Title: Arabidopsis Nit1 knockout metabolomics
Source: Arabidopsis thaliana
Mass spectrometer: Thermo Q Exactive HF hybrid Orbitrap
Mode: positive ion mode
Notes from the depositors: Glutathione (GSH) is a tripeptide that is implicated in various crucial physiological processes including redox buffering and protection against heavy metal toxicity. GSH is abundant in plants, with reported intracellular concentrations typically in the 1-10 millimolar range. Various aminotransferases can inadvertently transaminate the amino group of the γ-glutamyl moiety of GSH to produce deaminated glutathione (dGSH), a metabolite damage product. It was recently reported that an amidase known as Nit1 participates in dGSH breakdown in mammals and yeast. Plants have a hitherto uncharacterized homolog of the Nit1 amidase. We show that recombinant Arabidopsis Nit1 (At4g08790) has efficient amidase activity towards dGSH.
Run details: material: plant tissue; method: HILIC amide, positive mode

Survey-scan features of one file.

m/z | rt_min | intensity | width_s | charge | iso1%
300.1026 | 2.21 | 1.1e6 | 5 | - | -
263.1129 | 2.21 | 9.4e5 | 5 | - | -
250.0938 | 2.22 | 7.9e5 | 3 | - | -
366.2129 | 2.23 | 3.9e6 | 6 | - | -
376.1971 | 2.25 | 1.1e6 | 5 | - | -
170.1178 | 2.26 | 6.3e6 | 34 | 1 | 11
359.1707 | 2.26 | 6.0e6 | 5 | 1 | 20
319.1505 | 2.26 | 1.8e6 | 4 | 1 | 16
268.1396 | 2.26 | 1.7e6 | 4 | - | -
187.1332 | 2.26 | 1.4e6 | 5 | 1 | 14
95.0493 | 2.26 | 1.3e6 | 5 | - | -
197.1176 | 2.26 | 1.2e6 | 5 | 1 | 14
385.1863 | 2.26 | 1.1e6 | 5 | 1 | 27
169.1226 | 2.26 | 9.7e5 | 4 | - | -
350.2181 | 2.26 | 9.5e5 | 5 | - | -
367.2163 | 2.26 | 7.7e5 | 6 | - | -
156.1022 | 2.27 | 8.4e5 | 33 | - | -
189.0397 | 2.27 | 1.4e6 | 37 | - | -
274.1290 | 2.27 | 9.6e5 | 4 | - | -
266.1603 | 2.27 | 9.6e5 | 4 | - | -
206.0663 | 2.27 | 8.2e5 | 8 | - | -
282.1552 | 2.28 | 3.9e6 | 7 | 1 | 10
370.1221 | 2.28 | 3.0e6 | 10 | - | -
559.1455 | 2.28 | 9.3e5 | 7 | 1 | 31
175.1484 | 2.28 | 7.8e5 | 6 | - | -
158.1178 | 2.31 | 1.1e6 | 3 | - | -
189.0761 | 2.31 | 9.2e5 | 5 | - | -
173.0713 | 2.32 | 3.7e6 | 5 | - | -
316.2124 | 2.32 | 2.0e6 | 3 | 1 | 18
309.0740 | 2.32 | 1.1e6 | 3 | 1 | 16
418.2078 | 2.33 | 2.5e6 | 5 | 1 | 20
91.0544 | 2.33 | 2.0e6 | 4 | 1 | 10
239.1281 | 2.33 | 1.5e6 | 5 | 1 | 12
92.0371 | 2.33 | 1.1e6 | 3 | - | -
371.1269 | 2.33 | 1.1e6 | 6 | 1 | 17
186.0764 | 2.33 | 8.2e5 | 7 | - | -
431.3930 | 2.33 | 6.9e6 | 4 | 1 | 28
223.1332 | 2.33 | 3.1e6 | 7 | - | -
99.0442 | 2.33 | 8.8e5 | 6 | - | -
117.0548 | 2.33 | 8.8e5 | 5 | - | -
130.1592 | 2.34 | 6.6e6 | 5 | 1 | 9
243.0979 | 2.34 | 3.5e6 | 5 | 1 | 10
102.0552 | 2.35 | 5.0e6 | 4 | - | -
116.1436 | 2.36 | 1.4e6 | 3 | - | -
238.1805 | 2.37 | 1.8e6 | 3 | 1 | 13
184.0607 | 2.37 | 1.6e6 | 10 | - | -
178.0358 | 2.37 | 1.4e6 | 2 | - | -
207.1786 | 2.37 | 1.2e6 | 2 | - | -
205.1226 | 2.37 | 8.6e5 | 6 | - | -
170.0814 | 2.37 | 8.2e5 | 6 | - | -
300.1480 | 2.38 | 9.7e5 | 4 | - | -
130.1592 | 2.39 | 4.8e6 | 4 | - | -
122.0966 | 2.39 | 8.9e5 | 29 | - | -
283.1215 | 2.39 | 2.3e6 | 4 | 1 | 12
121.0684 | 2.39 | 1.8e6 | 4 | - | -
316.2124 | 2.40 | 5.1e6 | 3 | 1 | 18
242.0874 | 2.40 | 3.9e6 | 37 | - | -
118.0653 | 2.40 | 3.0e6 | 19 | - | -
362.1451 | 2.40 | 1.8e6 | 5 | - | -
183.0655 | 2.40 | 1.5e6 | 8 | 1 | 9
321.0773 | 2.40 | 1.1e6 | 4 | 1 | 14
92.0371 | 2.40 | 1.1e6 | 3 | - | -
188.0920 | 2.40 | 9.5e5 | 9 | - | -
310.0241 | 2.42 | 1.0e6 | 11 | - | -
240.0950 | 2.42 | 8.5e5 | 5 | - | -
239.0917 | 2.45 | 6.1e6 | 5 | - | -
257.1024 | 2.45 | 2.4e6 | 8 | 1 | 9
368.0838 | 2.45 | 2.0e6 | 6 | 1 | 17
316.1396 | 2.45 | 2.0e6 | 5 | 1 | 14
266.1602 | 2.45 | 1.8e6 | 5 | 1 | 13
284.1497 | 2.45 | 1.1e6 | 3 | - | -
147.0443 | 2.45 | 1.0e6 | 5 | - | -
124.0871 | 2.45 | 9.1e5 | 26 | - | -
109.0432 | 2.45 | 8.0e5 | 8 | - | -
149.1367 | 2.46 | 1.7e6 | 3 | - | -
151.1401 | 2.46 | 8.8e5 | 3 | - | -
158.0272 | 2.47 | 4.8e6 | 7 | 1 | 7
164.0742 | 2.49 | 3.1e6 | 3 | - | -
254.1391 | 2.49 | 2.5e6 | 2 | 1 | 12
328.0668 | 2.49 | 1.9e6 | 7 | 1 | 16
155.0704 | 2.49 | 1.8e6 | 9 | - | -
431.3929 | 2.49 | 1.7e6 | 2 | 1 | 29
464.2136 | 2.49 | 1.2e6 | 4 | - | -
388.2027 | 2.49 | 1.1e6 | 11 | 1 | 17
144.1385 | 2.49 | 1.1e6 | 4 | - | -
322.1866 | 2.49 | 8.9e5 | 7 | 1 | 20
101.0599 | 2.51 | 1.3e6 | 3 | - | -
119.1069 | 2.52 | 6.7e6 | 4 | 1 | 7
346.0774 | 2.52 | 3.8e6 | 22 | - | -
120.0446 | 2.52 | 2.0e6 | 4 | - | -
112.0394 | 2.52 | 1.4e6 | 8 | - | -
161.0447 | 2.52 | 1.4e6 | 13 | - | -
138.0552 | 2.52 | 1.3e6 | 4 | - | -
136.0620 | 2.52 | 9.6e5 | 5 | - | -
128.0708 | 2.52 | 8.6e5 | 10 | - | -
105.0337 | 2.52 | 8.0e5 | 7 | - | -
271.1657 | 2.52 | 3.3e6 | 18 | 1 | 14
221.1176 | 2.52 | 1.9e6 | 7 | 1 | 15
85.0286 | 2.52 | 1.9e6 | 4 | - | -
153.1388 | 2.52 | 1.6e6 | 3 | - | -
369.1914 | 2.52 | 1.5e6 | 6 | 1 | 21
268.1395 | 2.52 | 8.5e5 | 7 | - | -
302.1602 | 2.53 | 2.8e6 | 5 | 1 | 16
123.0442 | 2.53 | 1.6e6 | 7 | - | -
323.0533 | 2.53 | 1.3e6 | 7 | - | -
130.0501 | 2.54 | 5.8e6 | 5 | - | -
285.0973 | 2.54 | 4.8e6 | 7 | 1 | 16
113.0235 | 2.54 | 4.6e6 | 6 | 1 | 5
275.0766 | 2.54 | 4.2e6 | 6 | - | -
145.0498 | 2.54 | 3.2e6 | 7 | 1 | 6
313.0325 | 2.54 | 2.5e6 | 6 | - | -
403.3618 | 2.54 | 2.3e6 | 2 | 1 | 27
97.0286 | 2.54 | 2.0e6 | 6 | - | -
127.0392 | 2.54 | 1.6e6 | 8 | - | -
163.0603 | 2.54 | 1.4e6 | 7 | - | -
119.1260 | 2.54 | 8.5e5 | 3 | - | -
178.1342 | 2.55 | 1.8e6 | 3 | 1 | 12
203.1580 | 2.56 | 5.4e6 | 2 | 1 | 9
124.0871 | 2.57 | 7.8e5 | 3 | - | -
165.1277 | 2.57 | 3.2e6 | 6 | 1 | 12
189.1277 | 2.57 | 2.4e6 | 6 | 1 | 12
234.1340 | 2.57 | 2.4e6 | 4 | - | -
183.1383 | 2.57 | 2.0e6 | 6 | - | -
107.0857 | 2.57 | 1.9e6 | 7 | - | -
425.1578 | 2.57 | 1.3e6 | 7 | 1 | 30
149.0964 | 2.57 | 1.2e6 | 7 | - | -
147.0766 | 2.57 | 1.2e6 | 49 | - | -
121.1014 | 2.57 | 9.9e5 | 6 | - | -
100.8784 | 2.57 | 9.3e5 | 3 | - | -
103.4002 | 2.57 | 9.3e5 | 4 | - | -
197.0673 | 2.57 | 9.0e5 | 6 | - | -
95.0130 | 2.57 | 8.9e5 | 5 | - | -
102.4124 | 2.57 | 8.1e5 | 2 | - | -
101.8442 | 2.57 | 7.8e5 | 3 | - | -
297.0586 | 2.57 | 7.7e5 | 5 | - | -
237.1125 | 2.58 | 5.6e6 | 6 | 1 | 19
209.1540 | 2.58 | 4.1e6 | 11 | - | -
197.1175 | 2.58 | 1.9e6 | 12 | 1 | 15
243.0979 | 2.58 | 1.8e6 | 7 | - | -
147.1170 | 2.58 | 1.5e6 | 6 | - | -
123.0806 | 2.58 | 1.4e6 | 6 | - | -
342.2127 | 2.58 | 1.2e6 | 5 | - | -
167.1069 | 2.58 | 1.2e6 | 7 | - | -
101.1078 | 2.58 | 1.0e6 | 2 | - | -
179.1433 | 2.58 | 9.9e5 | 5 | - | -
146.1178 | 2.59 | 3.8e6 | 3 | - | -
116.0708 | 2.59 | 2.8e6 | 22 | - | -
161.1110 | 2.59 | 2.0e6 | 2 | - | -
92.0371 | 2.59 | 1.2e6 | 17 | - | -
125.0599 | 2.59 | 1.1e6 | 4 | - | -
298.0560 | 2.59 | 8.8e5 | 5 | - | -
61.0400 | 2.60 | 5.3e6 | 2 | - | -
371.2070 | 2.60 | 4.4e6 | 6 | 1 | 17
359.1707 | 2.60 | 2.5e6 | 8 | 1 | 21
375.3302 | 2.60 | 2.5e6 | 2 | 1 | 23
190.1077 | 2.60 | 1.1e6 | 5 | - | -
139.1232 | 2.61 | 8.3e5 | 3 | - | -
191.1433 | 2.63 | 5.8e6 | 6 | 1 | 14
137.0963 | 2.63 | 2.0e6 | 17 | 1 | 14
808.3030 | 2.63 | 9.7e5 | 8 | 1 | 47
222.0764 | 2.63 | 8.1e5 | 6 | - | -
381.1146 | 2.64 | 4.4e6 | 22 | - | -
81.0336 | 2.64 | 4.2e6 | 1 | - | -
133.1013 | 2.64 | 3.3e6 | 7 | - | -
207.0768 | 2.64 | 2.5e6 | 5 | 1 | 10
189.1423 | 2.64 | 2.1e6 | 2 | - | -
366.2128 | 2.64 | 1.5e6 | 7 | - | -
535.1818 | 2.64 | 1.5e6 | 7 | 1 | 28
442.1715 | 2.64 | 1.3e6 | 5 | 1 | 21
205.1227 | 2.64 | 1.2e6 | 5 | - | -
284.1133 | 2.64 | 1.2e6 | 6 | 1 | 16
401.1561 | 2.64 | 9.0e5 | 6 | - | -
284.1861 | 2.64 | 8.9e5 | 3 | - | -
81.0336 | 2.66 | 7.1e6 | 2 | - | -
176.1471 | 2.66 | 1.5e6 | 2 | - | -
288.1446 | 2.66 | 3.0e6 | 6 | 1 | 14
341.1713 | 2.67 | 2.6e6 | 6 | 1 | 16
170.0814 | 2.67 | 2.5e6 | 5 | - | -
178.0899 | 2.67 | 1.3e6 | 14 | - | -
162.0916 | 2.67 | 7.8e5 | 6 | - | -
132.1021 | 2.68 | 9.8e5 | 3 | - | -
123.0918 | 2.69 | 1.3e6 | 3 | - | -
283.0793 | 2.69 | 2.5e6 | 5 | 1 | 12
135.0918 | 2.69 | 1.4e6 | 3 | - | -
69.5294 | 2.69 | 1.2e6 | 6 | - | -
306.1552 | 2.69 | 1.0e6 | 8 | 1 | 14
181.0861 | 2.69 | 9.5e5 | 5 | - | -
324.1448 | 2.69 | 8.7e5 | 6 | - | -
243.0860 | 2.69 | 8.3e5 | 5 | 1 | 14
98.0602 | 2.70 | 1.2e6 | 10 | - | -
163.0756 | 2.70 | 7.7e5 | 4 | - | -
103.0578 | 2.71 | 3.8e6 | 7 | 1 | 6
283.1215 | 2.71 | 8.1e5 | 8 | - | -
369.1186 | 2.72 | 6.0e6 | 13 | 1 | 19
114.0552 | 2.72 | 1.5e6 | 6 | - | -
132.0657 | 2.72 | 1.4e6 | 5 | 1 | 9
137.0599 | 2.72 | 8.6e5 | 6 | - | -
387.2019 | 2.73 | 4.4e6 | 7 | 1 | 22
152.1072 | 2.73 | 9.5e5 | 3 | - | -
173.0712 | 2.73 | 8.7e5 | 6 | - | -
352.1509 | 2.73 | 4.0e6 | 6 | 1 | 17
80.1342 | 2.75 | 2.7e6 | 2 | - | -
266.1603 | 2.75 | 1.5e6 | 6 | 1 | 14
88.1122 | 2.77 | 3.9e6 | 3 | 1 | 5
223.1332 | 2.77 | 3.0e6 | 12 | 1 | 15
131.0639 | 2.77 | 8.7e5 | 2 | - | -
139.9149 | 2.78 | 2.3e6 | 21 | - | -
192.0505 | 2.78 | 2.2e6 | 9 | 1 | 6
183.0655 | 2.78 | 7.9e5 | 12 | - | -
156.1385 | 2.79 | 2.1e6 | 3 | 1 | 9
144.1385 | 2.79 | 8.3e5 | 3 | - | -
418.2077 | 2.80 | 4.6e6 | 6 | 1 | 17
282.1552 | 2.80 | 1.6e6 | 10 | 1 | 12
280.1031 | 2.80 | 1.2e6 | 14 | - | -
221.1176 | 2.80 | 8.3e5 | 8 | - | -
322.1866 | 2.80 | 8.0e5 | 6 | - | -
114.1279 | 2.81 | 3.9e6 | 1 | 1 | 11
109.0762 | 2.82 | 1.6e6 | 3 | - | -
132.1385 | 2.82 | 1.4e6 | 3 | - | -
204.1134 | 2.84 | 2.8e6 | 2 | - | -
119.1068 | 2.85 | 2.5e6 | 6 | 1 | 8
176.0708 | 2.85 | 2.2e6 | 6 | - | -
277.1551 | 2.85 | 2.2e6 | 3 | 1 | 15
121.0762 | 2.85 | 9.8e5 | 3 | - | -
161.1108 | 2.86 | 1.3e6 | 2 | - | -
364.0879 | 2.87 | 4.0e6 | 11 | - | -
207.0612 | 2.87 | 3.8e6 | 3 | - | -
281.1598 | 2.87 | 3.6e6 | 8 | - | -
225.0590 | 2.87 | 2.0e6 | 8 | - | -
347.0615 | 2.87 | 1.6e6 | 5 | 1 | 20
225.0138 | 2.87 | 1.2e6 | 7 | - | -
181.0860 | 2.87 | 1.1e6 | 6 | - | -
207.0506 | 2.87 | 1.1e6 | 8 | - | -
142.0977 | 2.88 | 2.2e6 | 2 | - | -
181.1451 | 2.88 | 9.2e5 | 2 | - | -
111.0918 | 2.89 | 3.4e6 | 3 | 1 | 7
88.0758 | 2.90 | 3.2e6 | 4 | - | -
221.0084 | 2.92 | 7.7e5 | 3 | - | -
386.1211 | 2.92 | 6.7e6 | 8 | - | -
147.0442 | 2.92 | 6.5e6 | 5 | 1 | 10
409.1110 | 2.92 | 5.4e6 | 7 | 1 | 22
432.1869 | 2.92 | 5.1e6 | 8 | 1 | 26
598.2501 | 2.92 | 4.0e6 | 7 | 1 | 30
119.0493 | 2.92 | 3.6e6 | 5 | 1 | 9
91.0544 | 2.92 | 2.9e6 | 8 | - | -
219.1128 | 2.92 | 2.1e6 | 3 | - | -
325.1074 | 2.92 | 2.1e6 | 7 | 1 | 23
192.0420 | 2.92 | 1.9e6 | 4 | - | -
795.2327 | 2.92 | 1.6e6 | 7 | 1 | 45
242.1026 | 2.92 | 1.6e6 | 3 | - | -
200.0920 | 2.92 | 1.6e6 | 5 | - | -
101.0367 | 2.92 | 1.4e6 | 4 | - | -
193.0496 | 2.92 | 1.4e6 | 8 | - | -
568.2397 | 2.92 | 1.3e6 | 7 | 1 | 34
679.2029 | 2.92 | 1.3e6 | 9 | 1 | 40
811.2062 | 2.92 | 1.3e6 | 4 | - | -
539.2322 | 2.92 | 1.2e6 | 7 | - | -
92.0370 | 2.92 | 1.1e6 | 11 | - | -
790.2771 | 2.92 | 1.1e6 | 7 | 1 | 38
179.0704 | 2.92 | 1.1e6 | 7 | - | -
366.2126 | 2.92 | 9.7e5 | 4 | - | -
227.1642 | 2.92 | 9.2e5 | 8 | - | -
224.0682 | 2.92 | 8.3e5 | 6 | - | -
101.0389 | 2.92 | 8.0e5 | 5 | - | -
365.0914 | 2.92 | 7.9e5 | 9 | - | -
130.0863 | 2.93 | 2.3e6 | 1 | - | -
304.2124 | 2.94 | 1.0e6 | 2 | - | -
124.0871 | 2.95 | 1.5e6 | 24 | - | -
225.0967 | 2.95 | 9.5e5 | 3 | - | -
118.1228 | 2.95 | 9.0e5 | 4 | - | -
190.1077 | 2.95 | 8.8e5 | 6 | - | -
88.0758 | 2.97 | 3.1e6 | 8 | - | -
538.2289 | 2.98 | 4.3e6 | 7 | - | -
135.1169 | 2.98 | 2.5e6 | 2 | - | -
265.1076 | 2.98 | 8.6e5 | 7 | - | -
175.0756 | 2.98 | 8.2e5 | 7 | - | -
198.1128 | 2.98 | 8.0e5 | 5 | - | -
113.0347 | 2.99 | 2.9e6 | 4 | - | -
195.0655 | 3.00 | 9.5e5 | 6 | - | -
113.0347 | 3.01 | 3.6e6 | 4 | 1 | 5
119.0857 | 3.04 | 2.6e6 | 6 | 1 | 8
114.0551 | 3.04 | 1.1e6 | 5 | - | -
92.0370 | 3.04 | 9.0e5 | 2 | - | -
149.0963 | 3.05 | 5.7e6 | 6 | 1 | 12
189.1276 | 3.05 | 5.6e6 | 6 | 1 | 11
161.1327 | 3.05 | 5.5e6 | 6 | 1 | 12
163.1119 | 3.05 | 5.4e6 | 6 | 1 | 12
425.1577 | 3.05 | 3.9e6 | 6 | 1 | 20
204.1136 | 3.05 | 3.4e6 | 2 | 1 | 13
123.0806 | 3.05 | 3.2e6 | 7 | - | -
141.0409 | 3.05 | 2.7e6 | 6 | - | -
113.0598 | 3.05 | 2.2e6 | 6 | 1 | 7
179.1433 | 3.05 | 2.2e6 | 7 | 1 | 16
432.2597 | 3.05 | 2.0e6 | 7 | 1 | 22
296.1708 | 3.05 | 1.8e6 | 8 | 1 | 15
165.1276 | 3.05 | 1.7e6 | 5 | 1 | 11
192.0692 | 3.05 | 1.6e6 | 5 | - | -
151.0756 | 3.05 | 1.2e6 | 9 | - | -
121.1014 | 3.05 | 1.1e6 | 7 | - | -
197.1175 | 3.05 | 1.0e6 | 8 | - | -
147.1170 | 3.05 | 9.8e5 | 6 | - | -
107.0857 | 3.05 | 9.3e5 | 8 | - | -
114.0916 | 3.05 | 9.5e5 | 4 | - | -
128.1072 | 3.07 | 2.7e6 | 3 | - | -
180.1021 | 3.07 | 2.2e6 | 3 | 1 | 11
114.0552 | 3.07 | 8.2e5 | 7 | - | -
339.1081 | 3.07 | 7.7e5 | 11 | - | -
104.1072 | 3.08 | 1.0e6 | 8 | - | -
88.0759 | 3.09 | 3.0e6 | 2 | - | -
191.1215 | 3.09 | 7.9e5 | 3 | - | -
381.1146 | 3.10 | 3.4e6 | 8 | 1 | 18
310.1501 | 3.10 | 3.3e6 | 8 | 1 | 16
346.0774 | 3.10 | 2.7e6 | 12 | 1 | 16
102.0915 | 3.10 | 1.1e6 | 3 | - | -
293.1235 | 3.10 | 9.6e5 | 8 | 1 | 18
124.0871 | 3.12 | 2.6e6 | 11 | 1 | 8
192.1597 | 3.12 | 2.0e6 | 4 | 1 | 7
450.2128 | 3.12 | 7.7e5 | 4 | 1 | 29
328.1970 | 3.12 | 1.5e6 | 6 | 1 | 16
85.0286 | 3.12 | 1.4e6 | 3 | - | -
92.0370 | 3.12 | 1.1e6 | 6 | - | -
180.0869 | 3.14 | 2.8e6 | 12 | - | -
133.0795 | 3.15 | 5.1e6 | 3 | - | -
241.1434 | 3.15 | 2.0e6 | 4 | 1 | 18
102.1027 | 3.15 | 1.9e6 | 2 | - | -
217.1121 | 3.15 | 1.5e6 | 2 | - | -
341.1712 | 3.15 | 8.7e5 | 6 | 1 | 19
146.0636 | 3.15 | 6.0e6 | 4 | - | -
120.0843 | 3.15 | 3.2e6 | 3 | 1 | 6
97.0286 | 3.15 | 1.7e6 | 4 | - | -
426.1764 | 3.15 | 8.9e5 | 10 | - | -
167.0704 | 3.15 | 8.4e5 | 7 | - | -
286.2745 | 3.19 | 4.0e6 | 3 | 1 | 17
85.0285 | 3.20 | 5.3e6 | 5 | - | -
163.0603 | 3.20 | 2.8e6 | 10 | - | -
268.2639 | 3.20 | 1.0e6 | 3 | 1 | 13
145.0497 | 3.21 | 5.3e6 | 4 | 1 | 8
175.0604 | 3.21 | 4.2e6 | 6 | 1 | 10
127.0391 | 3.21 | 2.8e6 | 12 | - | -
119.0527 | 3.21 | 1.9e6 | 5 | - | -
223.1332 | 3.21 | 1.6e6 | 9 | 1 | 14
210.0974 | 3.21 | 1.3e6 | 5 | - | -
125.1075 | 3.21 | 9.8e5 | 3 | - | -
503.1918 | 3.21 | 8.2e5 | 8 | - | -
176.0379 | 3.21 | 2.9e6 | 22 | 1 | 8
99.0918 | 3.21 | 2.6e6 | 3 | - | -
373.1287 | 3.21 | 1.8e6 | 10 | 1 | 24
340.0524 | 3.21 | 1.8e6 | 4 | 1 | 19
193.0863 | 3.21 | 1.7e6 | 4 | - | -
99.0806 | 3.21 | 1.3e6 | 9 | - | -
412.1212 | 3.21 | 1.2e6 | 5 | 1 | 23
341.1389 | 3.21 | 8.9e5 | 8 | 1 | 26
162.0763 | 3.21 | 8.7e5 | 6 | - | -
172.0606 | 3.21 | 8.4e5 | 9 | - | -
204.0870 | 3.21 | 8.2e5 | 7 | - | -
84.0445 | 3.22 | 2.0e6 | 21 | - | -
97.0286 | 3.23 | 3.4e6 | 6 | - | -
88.0758 | 3.23 | 3.3e6 | 14 | - | -
114.1028 | 3.23 | 1.6e6 | 2 | - | -
109.0286 | 3.23 | 9.0e5 | 9 | - | -
369.1185 | 3.24 | 6.5e6 | 6 | 1 | 21
261.0739 | 3.24 | 2.2e6 | 7 | - | -
142.0501 | 3.24 | 1.7e6 | 14 | - | -
163.0755 | 3.24 | 1.7e6 | 5 | - | -
486.2339 | 3.24 | 1.2e6 | 2 | 1 | 23
83.0856 | 3.24 | 8.7e5 | 2 | - | -
137.0599 | 3.24 | 8.4e5 | 6 | - | -
131.0493 | 3.24 | 7.9e5 | 5 | - | -
486.3068 | 3.24 | 7.9e5 | 2 | - | -
174.1029 | 3.25 | 4.4e6 | 3 | 1 | 11
133.0319 | 3.26 | 1.6e6 | 2 | - | -
85.0286 | 3.27 | 5.1e6 | 7 | - | -
130.0653 | 3.27 | 2.0e6 | 4 | - | -
196.0973 | 3.27 | 1.1e6 | 3 | - | -
129.1024 | 3.28 | 5.3e6 | 10 | 1 | 7
151.0426 | 3.28 | 5.1e6 | 4 | 1 | 7
133.0319 | 3.28 | 4.3e6 | 3 | - | -
406.2444 | 3.28 | 3.2e6 | 16 | - | -
191.1432 | 3.28 | 2.5e6 | 9 | - | -
418.2078 | 3.28 | 2.5e6 | 7 | 1 | 21
83.0605 | 3.28 | 2.4e6 | 4 | - | -
92.0370 | 3.28 | 1.5e6 | 2 | - | -
241.1486 | 3.28 | 1.3e6 | 9 | - | -
225.0889 | 3.28 | 1.2e6 | 3 | - | -
782.5695 | 3.28 | 1.1e6 | 14 | 1 | 43
369.1913 | 3.28 | 9.7e5 | 7 | - | -
106.0501 | 3.28 | 8.7e5 | 96 | - | -
200.0920 | 3.28 | 8.0e5 | 10 | - | -
371.2071 | 3.28 | 7.9e5 | 8 | - | -
69.0449 | 3.30 | 4.1e6 | 3 | - | -
221.1162 | 3.30 | 1.5e6 | 5 | - | -
302.1240 | 3.30 | 7.8e5 | 5 | - | -
202.1076 | 3.31 | 5.2e6 | 5 | 1 | 12
232.0278 | 3.31 | 3.6e6 | 4 | 1 | 8
194.0531 | 3.31 | 3.2e6 | 8 | - | -
184.0973 | 3.31 | 1.8e6 | 4 | - | -
90.0551 | 3.31 | 1.5e6 | 5 | - | -
227.1643 | 3.31 | 1.5e6 | 14 | - | -
91.0544 | 3.31 | 1.5e6 | 10 | - | -
372.1295 | 3.31 | 1.3e6 | 9 | - | -
